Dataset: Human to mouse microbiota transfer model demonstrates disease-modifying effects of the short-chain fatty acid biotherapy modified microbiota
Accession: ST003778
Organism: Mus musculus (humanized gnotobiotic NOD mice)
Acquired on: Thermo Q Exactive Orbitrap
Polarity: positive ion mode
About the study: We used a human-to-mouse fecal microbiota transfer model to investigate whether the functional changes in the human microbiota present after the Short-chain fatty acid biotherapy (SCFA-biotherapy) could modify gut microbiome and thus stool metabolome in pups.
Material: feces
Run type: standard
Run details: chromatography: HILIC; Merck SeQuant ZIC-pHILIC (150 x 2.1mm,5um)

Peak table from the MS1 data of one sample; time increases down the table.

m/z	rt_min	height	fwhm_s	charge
188.942	14.88	9.3e4	27	-
454.381	14.88	7.8e4	30	-
212.130	14.89	2.7e5	15	-
340.329	14.89	2.2e5	9	2
212.068	14.89	1.7e5	8	-
212.055	14.89	1.5e5	7	-
340.203	14.89	1.5e5	8	-
646.742	14.89	1.2e5	42	-
261.121	14.89	7.9e4	35	-
128.082	14.89	7.5e4	55	-
340.804	14.91	1.1e5	5	-
180.940	14.91	1.1e5	73	-
171.121	14.93	7.6e4	18	-
193.134	14.94	9.9e4	23	-
143.049	14.94	8.9e4	6	-
212.176	14.96	8.7e4	37	-
340.192	14.97	1.6e5	8	-
474.805	14.97	1.5e5	60	-
197.009	14.97	8.4e4	34	-
228.207	14.97	7.9e4	59	-
342.860	14.97	7.7e4	32	-
226.180	14.99	8.2e4	39	-
373.258	15.01	8.7e4	20	-
456.805	15.01	7.8e4	27	-
343.111	15.01	7.4e4	10	-
212.123	15.02	1.7e5	27	-
453.278	15.02	1.5e5	30	-
340.316	15.02	1.4e5	31	-
340.718	15.02	1.3e5	13	-
348.257	15.02	9.3e4	27	-
232.971	15.04	9.9e4	15	-
498.342	15.04	9.5e4	15	-
155.032	15.05	2.3e5	12	-
133.050	15.05	9.3e4	16	-
111.056	15.05	8.7e4	39	-
195.975	15.05	8.0e4	10	-
115.039	15.07	2.3e5	13	-
146.093	15.07	1.9e5	15	-
404.907	15.07	1.6e5	12	-
117.066	15.07	1.5e5	102	-
